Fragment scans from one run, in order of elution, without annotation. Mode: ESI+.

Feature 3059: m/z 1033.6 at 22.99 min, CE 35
397.3 10
415.3 53
416.3 17
525.4 3
559.4 4
577.3 21
578.4 5
723.4 10
724.5 4
725.3 9
869.3 100
870.4 49
871.4 13
995.4 4

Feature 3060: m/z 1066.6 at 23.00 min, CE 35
709.4 26
820.6 27
863.2 18
863.8 22
869.5 18
948.6 63
976.4 23
987.9 12
994.6 63
995.9 32
1031.4 100
1037.7 32
1038.5 35
1048.7 36

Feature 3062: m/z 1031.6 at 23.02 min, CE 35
293.0 3
379.4 3
397.3 9
415.4 37
433.4 2
507.4 2
541.6 2
559.6 2
577.4 17
723.3 10
725.3 5
851.5 2
869.3 100
870.5 3

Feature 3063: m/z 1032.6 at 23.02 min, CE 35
293.2 3
397.3 10
415.3 48
416.4 10
577.3 20
578.2 5
705.3 3
723.3 10
724.4 6
725.3 3
787.4 3
805.2 3
869.4 100
870.4 36

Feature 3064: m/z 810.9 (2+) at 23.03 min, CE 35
665.9 9
666.6 7
679.8 32
680.6 25
722.7 14
736.6 100
737.6 19
788.2 16
1065.5 7
1066.5 7
1164.6 17
1165.7 8
1221.6 8
1222.6 7

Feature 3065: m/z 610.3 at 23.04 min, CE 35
195.1 13
236.1 8
365.3 14
368.3 11
396.6 9
397.3 94
398.3 22
399.3 4
436.3 12
448.2 100
449.3 27
450.3 3
577.3 23
578.3 8

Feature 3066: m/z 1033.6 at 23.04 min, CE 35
397.3 13
415.3 47
416.4 18
577.3 19
578.2 10
723.3 17
724.3 9
725.2 8
805.2 9
869.3 100
870.3 53
871.3 15
995.4 4
996.9 4

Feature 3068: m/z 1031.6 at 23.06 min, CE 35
379.3 3
397.4 9
415.4 43
525.4 2
559.5 2
561.4 3
577.3 10
579.2 3
723.4 8
821.8 2
851.6 2
867.7 4
869.3 100
870.3 5

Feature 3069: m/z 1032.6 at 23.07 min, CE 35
379.4 3
397.4 8
415.4 50
416.4 9
543.3 5
577.4 22
578.2 3
687.1 3
723.2 15
725.1 6
851.2 3
869.3 100
870.4 39
871.4 3

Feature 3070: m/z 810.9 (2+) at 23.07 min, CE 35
666.1 17
680.1 64
681.2 10
722.6 18
736.7 100
737.6 20
788.1 18
789.2 6
793.6 9
1065.5 9
1164.6 21
1165.6 11
1221.6 9
1222.6 6

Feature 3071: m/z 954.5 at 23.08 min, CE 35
378.5 25
396.4 27
414.4 62
415.5 11
722.5 35
723.6 14
750.5 9
764.5 27
765.5 9
850.6 9
892.6 23
910.6 100
911.6 40
936.6 14

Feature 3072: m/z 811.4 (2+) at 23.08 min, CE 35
665.9 11
666.6 13
679.9 39
680.6 34
722.7 16
727.7 8
736.6 100
737.6 23
787.9 14
788.7 15
1065.5 10
1164.6 19
1165.6 12
1221.6 11

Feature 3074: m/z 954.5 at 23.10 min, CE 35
378.4 26
396.4 28
414.4 63
415.4 15
722.5 37
723.6 16
750.5 9
764.5 28
850.6 10
892.6 28
893.6 16
910.5 100
911.5 43
936.5 11

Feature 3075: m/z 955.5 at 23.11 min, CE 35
378.4 25
396.5 29
397.5 9
414.4 65
415.4 16
722.5 37
723.5 14
764.5 31
892.5 19
893.5 9
910.6 100
911.6 41
912.7 17
936.5 16

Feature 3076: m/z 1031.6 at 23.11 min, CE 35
397.4 5
414.8 7
415.5 49
543.2 4
576.9 2
577.5 7
723.3 16
725.2 3
739.5 4
851.4 3
869.4 100
870.4 5
957.8 3
995.1 4

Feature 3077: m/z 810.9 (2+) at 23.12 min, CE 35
666.2 16
680.1 58
681.0 15
722.4 12
723.2 11
736.6 100
737.5 15
788.1 19
793.2 8
1065.6 8
1164.6 22
1165.7 11
1221.6 10
1222.5 6

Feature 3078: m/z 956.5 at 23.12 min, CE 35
378.5 25
396.4 28
414.5 85
415.5 24
722.5 33
723.5 17
764.6 25
765.5 13
892.6 19
893.5 12
910.5 100
911.6 54
912.6 14
936.5 20

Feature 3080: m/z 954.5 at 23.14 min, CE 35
378.5 24
396.4 27
414.4 74
415.5 16
722.5 37
723.6 14
750.5 11
764.5 25
765.6 10
892.6 24
893.6 10
910.6 100
911.6 44
936.5 15

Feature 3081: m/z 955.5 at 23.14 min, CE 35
378.5 19
396.4 27
414.5 67
415.5 14
722.5 35
723.5 13
764.5 27
765.6 8
892.5 19
893.5 10
910.6 100
911.6 43
912.6 10
936.6 15

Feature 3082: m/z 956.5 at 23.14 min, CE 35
378.3 18
396.4 28
414.4 61
415.5 20
576.5 11
722.5 36
723.6 13
764.5 25
765.6 11
892.5 22
910.6 100
911.6 53
912.6 12
936.5 14

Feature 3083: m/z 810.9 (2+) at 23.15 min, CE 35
666.2 26
680.1 100
680.9 18
722.4 14
723.1 15
736.4 89
737.1 91
788.1 26
793.7 9
1065.5 14
1164.6 31
1165.7 18
1221.7 15
1222.7 9

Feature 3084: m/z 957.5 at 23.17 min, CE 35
378.4 9
379.4 12
396.4 11
397.4 15
414.4 33
415.4 39
722.5 8
723.5 26
724.5 8
765.5 20
893.7 18
911.5 100
912.6 26
937.5 18

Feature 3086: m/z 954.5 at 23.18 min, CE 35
378.4 21
396.5 28
414.4 65
415.5 16
722.5 37
723.6 12
750.5 11
764.5 24
765.4 9
892.5 26
893.7 11
910.6 100
911.6 44
936.4 11

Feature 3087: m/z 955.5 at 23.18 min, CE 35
378.5 19
396.4 25
414.4 69
415.5 16
722.5 31
723.5 16
764.5 25
765.5 13
892.5 21
893.5 10
910.5 100
911.5 51
912.5 10
936.5 15

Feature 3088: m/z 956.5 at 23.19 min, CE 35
378.4 20
396.5 35
414.4 82
415.5 21
722.5 41
723.7 12
764.5 24
765.5 11
892.6 19
893.6 10
910.5 100
911.6 49
912.6 18
936.5 17

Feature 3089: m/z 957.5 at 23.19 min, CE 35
378.5 9
379.6 11
396.4 10
397.5 13
414.5 30
415.5 45
722.6 9
723.5 25
765.6 24
893.5 18
911.5 100
912.6 34
913.7 7
937.5 15

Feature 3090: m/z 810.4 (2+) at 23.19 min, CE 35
665.9 14
666.6 9
679.9 30
680.6 39
722.7 17
723.6 6
736.6 100
737.5 19
788.2 19
793.7 6
1065.5 9
1164.6 17
1165.6 13
1221.6 8

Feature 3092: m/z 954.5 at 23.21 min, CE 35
378.5 22
396.4 24
414.5 73
415.5 18
576.5 10
722.5 35
723.6 11
764.5 30
850.6 11
892.5 26
893.6 12
910.6 100
911.6 36
936.6 19

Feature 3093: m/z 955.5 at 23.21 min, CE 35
378.4 18
396.4 28
414.4 71
415.5 15
722.5 28
723.5 13
764.5 24
765.5 10
892.6 24
893.6 10
910.5 100
911.5 45
912.5 13
936.5 17

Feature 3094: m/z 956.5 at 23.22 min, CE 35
378.4 19
396.4 29
414.4 76
415.4 22
722.5 29
723.5 15
764.5 24
765.6 10
892.5 22
893.6 14
910.5 100
911.5 55
912.6 13
936.6 15

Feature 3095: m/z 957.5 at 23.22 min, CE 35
378.4 8
379.5 10
396.5 13
397.5 12
414.4 28
415.4 40
722.7 9
723.6 24
724.6 7
765.5 19
893.5 17
911.5 100
912.6 28
937.5 16

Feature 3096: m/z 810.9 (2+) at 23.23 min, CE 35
665.8 8
666.4 11
679.8 31
680.5 32
722.7 14
736.6 100
737.6 21
788.1 19
793.7 6
1065.6 11
1164.5 17
1165.6 13
1221.6 9
1222.5 7

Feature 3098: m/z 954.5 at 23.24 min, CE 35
378.4 21
396.4 25
414.5 64
415.5 15
576.5 9
722.5 36
723.4 11
750.6 12
764.6 22
892.5 25
893.6 13
910.6 100
911.6 40
936.5 12

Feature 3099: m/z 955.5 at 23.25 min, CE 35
378.4 22
396.4 23
414.4 75
415.4 16
576.5 8
722.5 34
723.6 12
764.5 20
892.5 18
893.6 14
910.5 100
911.6 44
912.7 15
936.6 16

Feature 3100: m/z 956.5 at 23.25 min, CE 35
378.4 17
396.4 23
414.5 72
415.5 20
722.5 34
723.6 13
764.5 23
765.5 12
892.6 16
893.6 11
910.5 100
911.5 45
912.5 15
936.5 17

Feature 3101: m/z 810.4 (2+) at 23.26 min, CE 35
665.9 8
666.5 8
680.1 48
681.0 9
722.6 9
736.7 100
737.6 18
788.2 13
793.3 8
1065.6 8
1164.5 18
1165.7 12
1221.9 9
1222.7 7

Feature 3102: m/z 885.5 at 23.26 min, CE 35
253.3 9
254.2 3
271.3 17
397.4 7
415.4 22
416.5 3
577.4 11
578.4 3
579.4 6
580.3 3
672.8 3
723.3 100
724.4 28
866.6 8

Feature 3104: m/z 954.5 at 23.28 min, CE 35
378.4 19
396.5 26
414.4 61
415.5 16
722.6 32
723.6 11
750.6 12
764.6 24
850.5 9
892.6 19
893.6 15
910.6 100
911.6 35
936.5 16

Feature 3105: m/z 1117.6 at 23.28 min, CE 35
361.2 5
379.0 4
397.3 23
413.3 5
415.3 100
540.5 5
559.4 4
577.4 28
647.3 5
723.3 7
791.2 6
807.4 4
809.3 14
955.4 22

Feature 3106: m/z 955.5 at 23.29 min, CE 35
378.4 23
396.5 29
414.4 65
415.4 16
722.6 31
723.5 17
764.6 22
850.6 12
892.5 21
893.7 14
910.6 100
911.5 40
912.7 14
936.5 18

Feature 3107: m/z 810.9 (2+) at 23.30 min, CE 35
666.1 18
680.1 62
681.0 15
722.6 18
727.8 8
736.6 100
737.6 18
788.2 16
793.0 8
994.5 6
1065.5 10
1164.6 20
1165.7 13
1221.6 8

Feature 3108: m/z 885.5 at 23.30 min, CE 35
253.3 15
271.1 7
283.5 3
379.5 4
397.3 10
415.4 24
559.4 3
577.4 9
578.8 12
579.5 6
723.3 100
724.5 20
866.5 4
867.8 7

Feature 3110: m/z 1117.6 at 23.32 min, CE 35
360.9 8
378.7 3
379.4 10
397.3 23
415.3 100
541.3 3
559.5 5
577.4 30
723.2 9
807.5 5
809.1 11
919.2 4
954.8 9
955.4 4

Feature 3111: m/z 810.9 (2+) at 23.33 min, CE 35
666.1 12
680.1 61
681.1 14
722.7 14
723.5 6
736.6 100
737.6 19
788.2 18
794.5 7
1065.5 7
1164.6 20
1165.7 14
1221.6 8
1222.6 8

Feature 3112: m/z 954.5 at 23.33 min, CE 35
378.5 18
396.5 28
414.4 81
415.3 17
576.6 10
722.7 30
723.6 22
764.4 24
765.6 13
850.6 11
892.5 29
910.6 100
911.6 39
936.4 18

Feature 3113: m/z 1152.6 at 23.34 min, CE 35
415.4 9
577.4 8
809.5 1
955.3 2
1117.3 100

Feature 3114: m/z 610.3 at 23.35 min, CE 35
195.1 15
236.2 7
365.3 12
366.3 5
367.9 4
368.5 8
397.2 100
398.3 24
436.2 15
448.3 90
449.2 23
577.3 23
578.3 8
592.4 5

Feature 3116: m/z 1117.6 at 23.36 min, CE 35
361.2 6
379.1 6
397.3 31
415.3 100
541.5 5
559.4 4
577.3 31
629.4 6
665.3 4
723.2 5
809.2 11
937.3 6
955.3 7
1081.4 5

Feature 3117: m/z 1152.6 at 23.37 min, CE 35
361.1 2
379.0 1
397.4 2
415.3 12
577.4 11
723.1 4
807.5 2
809.0 2
955.3 2
1105.7 1
1116.8 11
1117.5 100

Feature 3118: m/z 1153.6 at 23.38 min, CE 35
397.4 1
415.3 5
577.3 6
578.4 2
723.3 2
955.3 1
1117.3 100
1118.5 18

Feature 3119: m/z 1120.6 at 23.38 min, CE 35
361.0 12
379.5 10
397.4 19
398.4 14
415.3 100
416.3 97
417.5 14
577.4 22
578.2 28
579.3 8
724.3 11
808.5 10
810.3 18
955.9 9

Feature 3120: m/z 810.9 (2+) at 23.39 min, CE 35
665.9 12
666.6 12
680.1 57
681.0 13
722.6 16
727.7 6
736.6 100
737.6 19
788.1 12
1065.6 10
1164.6 23
1165.6 13
1221.6 8
1222.6 7

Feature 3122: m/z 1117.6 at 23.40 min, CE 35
361.1 4
379.1 8
397.4 20
415.3 100
559.2 3
577.4 25
629.3 3
647.2 4
665.6 3
723.3 10
791.3 3
807.4 6
809.4 8
955.1 12

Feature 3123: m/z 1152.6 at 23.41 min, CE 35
397.3 2
415.4 7
543.4 1
559.4 1
577.4 9
723.2 4
809.5 2
954.7 2
955.5 2
971.2 1
1052.4 1
1117.3 100

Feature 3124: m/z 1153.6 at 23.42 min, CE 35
415.4 4
577.3 4
723.3 2
955.2 1
1117.3 100
1118.4 26

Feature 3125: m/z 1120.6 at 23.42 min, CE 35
379.1 11
397.4 22
398.4 19
415.3 93
416.3 100
417.4 17
577.2 28
578.3 31
579.5 10
648.2 8
724.2 14
810.5 15
956.2 18
1101.4 10

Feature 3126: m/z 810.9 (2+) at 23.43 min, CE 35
666.1 18
679.9 31
680.5 33
722.6 14
727.8 5
736.6 100
737.6 19
788.2 14
793.1 8
1065.5 10
1066.6 6
1164.5 18
1165.6 9
1221.6 10

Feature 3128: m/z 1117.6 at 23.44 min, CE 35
361.1 6
379.1 9
397.3 23
415.4 100
540.7 5
559.5 4
577.3 21
647.3 6
665.3 4
723.3 9
791.5 4
807.5 5
809.3 8
955.1 9

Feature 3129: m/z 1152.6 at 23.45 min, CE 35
397.4 2
415.3 5
577.2 11
723.3 2
739.6 2
809.2 2
919.3 1
926.1 1
954.9 3
1117.3 100

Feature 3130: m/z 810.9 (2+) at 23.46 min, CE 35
666.0 13
666.8 7
679.8 42
680.6 32
722.6 19
728.1 7
736.6 100
737.6 15
788.1 17
793.3 11
1065.5 7
1164.6 14
1165.5 9
1221.6 7

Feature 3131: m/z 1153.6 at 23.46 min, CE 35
397.4 1
415.3 6
416.3 2
540.6 1
577.3 6
578.4 1
809.5 1
955.3 1
1116.7 6
1117.3 100
1118.4 27
1120.2 1

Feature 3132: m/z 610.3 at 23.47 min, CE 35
195.1 19
236.2 10
365.3 13
366.3 5
368.2 11
397.2 100
398.3 19
436.2 13
448.3 94
449.3 23
450.3 5
577.3 23
578.3 6
592.4 4

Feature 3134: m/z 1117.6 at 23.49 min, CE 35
343.2 4
361.1 5
379.1 12
397.4 22
415.3 100
525.4 5
541.1 4
577.3 27
578.4 4
665.1 4
723.2 9
807.6 5
809.1 6
955.2 13

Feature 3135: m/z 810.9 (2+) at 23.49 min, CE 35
666.0 12
679.8 33
680.6 30
722.7 15
727.8 6
736.6 100
737.6 17
788.1 17
793.3 8
1065.5 7
1164.6 20
1165.6 13
1221.6 9
1222.6 5

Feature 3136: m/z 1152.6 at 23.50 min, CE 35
415.4 7
577.3 5
723.5 2
809.4 2
954.2 2
955.3 4
997.3 2
1043.4 2
1081.5 2
1105.5 3
1116.0 2
1117.3 100
1119.7 2
1133.7 3

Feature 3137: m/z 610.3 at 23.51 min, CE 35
195.1 13
236.3 8
365.3 10
366.3 7
368.2 11
396.6 13
397.3 100
398.3 22
436.3 11
448.2 100
449.3 29
450.3 4
577.3 22
578.4 8

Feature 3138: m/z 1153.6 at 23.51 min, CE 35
361.2 2
415.4 5
416.4 2
577.4 8
723.3 2
724.4 1
809.3 2
955.1 1
1117.3 100
1118.3 26
1124.2 1

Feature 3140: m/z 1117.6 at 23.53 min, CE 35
343.1 4
379.0 7
379.6 5
397.2 16
413.6 3
415.4 100
540.6 5
541.6 6
576.6 5
577.3 31
647.2 7
723.4 9
809.1 10
955.1 8

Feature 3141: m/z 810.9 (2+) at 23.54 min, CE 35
666.0 17
680.1 64
681.1 12
722.7 16
736.6 100
737.6 21
788.2 21
793.7 6
1065.5 10
1066.6 6
1164.6 20
1165.6 9
1221.6 8
1222.7 6

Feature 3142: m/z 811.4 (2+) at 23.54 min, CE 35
666.1 16
680.1 47
681.1 9
723.0 9
736.7 100
737.6 21
788.1 15
793.2 6
794.1 6
1065.5 6
1164.6 17
1165.6 10
1221.6 9
1222.7 5

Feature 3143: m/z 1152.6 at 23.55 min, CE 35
415.3 6
559.8 2
577.4 5
723.4 2
804.6 2
833.4 1
955.1 3
978.5 2
998.6 1
1117.3 100
1120.5 1
1124.7 1
1126.9 1
1137.1 2

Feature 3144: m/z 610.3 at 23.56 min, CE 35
195.1 13
236.1 8
365.2 10
366.3 5
368.3 12
397.3 95
398.3 24
436.1 11
448.3 100
449.3 22
450.3 4
577.3 25
578.3 8
592.2 4

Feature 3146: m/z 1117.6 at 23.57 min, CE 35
361.3 7
379.2 10
397.4 26
415.3 100
416.5 8
507.5 6
577.4 25
647.2 10
723.1 11
807.5 8
809.3 9
905.9 9
955.0 13
1081.2 10

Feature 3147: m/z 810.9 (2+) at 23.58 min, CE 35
666.1 34
680.1 96
681.1 19
722.5 19
723.2 11
727.7 13
736.4 87
737.1 100
788.2 23
793.7 13
1065.6 16
1164.6 32
1165.6 21
1221.7 16

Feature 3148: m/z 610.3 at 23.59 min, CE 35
195.1 15
236.3 8
365.1 10
366.4 4
368.2 11
397.3 100
398.4 22
399.4 4
436.2 15
448.3 92
449.3 22
577.4 24
578.4 7
592.4 4

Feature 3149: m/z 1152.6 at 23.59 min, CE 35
413.1 4
415.4 5
577.3 9
723.2 4
783.8 2
892.3 5
954.4 4
955.3 3
988.4 4
1061.3 2
1105.3 2
1116.6 5
1117.4 100
1135.5 4

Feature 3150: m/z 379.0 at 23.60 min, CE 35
310.0 100
311.1 15
312.0 27

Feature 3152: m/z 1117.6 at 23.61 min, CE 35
361.0 7
379.3 14
397.4 21
415.3 100
559.0 5
577.3 35
647.4 6
687.3 9
723.6 6
809.2 14
811.0 5
954.8 13
955.4 7
1080.8 7

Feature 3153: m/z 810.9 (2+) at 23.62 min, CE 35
666.2 31
680.1 95
681.1 21
722.3 16
723.0 15
736.4 92
737.1 100
788.0 17
788.7 16
1065.6 15
1164.6 26
1165.6 19
1221.7 18
1222.6 12

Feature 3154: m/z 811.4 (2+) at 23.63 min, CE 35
665.9 8
666.6 12
679.8 26
680.6 29
722.8 12
736.6 100
737.6 18
788.1 13
792.9 5
1065.5 8
1164.5 15
1165.6 9
1221.8 6
1222.7 5

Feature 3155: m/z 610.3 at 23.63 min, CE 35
195.1 15
236.2 7
365.2 14
366.4 5
368.2 10
395.4 4
397.3 100
398.3 25
399.3 4
436.1 14
448.3 93
449.3 23
577.3 23
578.4 8

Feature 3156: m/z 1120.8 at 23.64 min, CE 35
361.2 8
415.4 37
416.5 36
577.3 13
665.4 39
666.3 30
810.5 11
892.6 17
956.3 10
1044.4 31
1084.9 12
1088.3 11
1101.4 44
1102.6 100

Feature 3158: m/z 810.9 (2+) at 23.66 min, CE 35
666.1 34
680.1 99
681.0 21
722.4 15
723.0 13
736.4 100
737.1 98
738.0 9
788.2 32
1065.5 15
1066.6 12
1164.6 32
1165.6 22
1221.6 15

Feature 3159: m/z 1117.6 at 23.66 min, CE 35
343.3 4
395.6 5
397.1 15
415.3 100
416.2 5
457.4 5
565.5 5
577.3 28
723.4 6
807.3 5
935.8 5
955.1 14
1077.3 9
1097.5 4

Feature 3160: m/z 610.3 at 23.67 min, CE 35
195.1 14
236.1 8
365.2 12
366.1 4
368.2 12
369.2 4
397.3 91
398.4 23
436.3 11
448.3 100
449.3 22
577.3 22
578.4 8
592.5 5

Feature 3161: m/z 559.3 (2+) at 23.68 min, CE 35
255.2 17
339.5 18
367.2 15
407.4 18
417.3 16
435.3 28
453.3 35
462.2 18
471.9 40
523.4 40
524.5 39
541.3 100
542.4 93
543.3 17

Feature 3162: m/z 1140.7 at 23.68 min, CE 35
914.7 2
982.7 2
1010.7 3
1011.7 5
1053.9 2
1081.7 100
1082.7 68
1083.7 21
1084.6 7
1111.5 3
1121.7 51
1122.7 26
1123.7 9
1124.8 2

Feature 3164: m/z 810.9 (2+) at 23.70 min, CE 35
666.2 33
680.1 100
681.0 22
722.4 13
723.1 14
727.7 13
736.4 81
737.1 97
788.2 27
793.2 12
1065.5 14
1164.6 30
1165.6 19
1221.6 17

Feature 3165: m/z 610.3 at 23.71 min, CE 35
195.1 16
224.3 4
236.1 11
365.4 13
368.2 8
396.4 6
397.3 100
398.3 28
399.3 4
436.3 12
448.2 89
449.3 23
577.3 23
578.3 8

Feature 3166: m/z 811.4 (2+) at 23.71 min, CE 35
666.1 27
680.1 100
681.1 19
722.6 28
727.8 12
736.4 96
737.0 50
737.7 38
788.2 26
793.2 11
1065.6 10
1164.6 32
1165.6 19
1221.6 12

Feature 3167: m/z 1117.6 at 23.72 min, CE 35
415.4 100
542.6 11
577.5 27
807.4 10
810.9 16
864.8 16
870.1 13
899.7 13
922.5 14
955.0 18
955.6 13
971.4 15
1097.8 17
1098.8 10

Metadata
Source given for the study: Solanum melongena
Instrument: LTQ-FT (Thermo Fisher Scientific)
This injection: cultivar: Senryounigou; organism: Solanum melongena; tissue: fruit
Project: Comparison of metabolites among eggplant fruit tissues
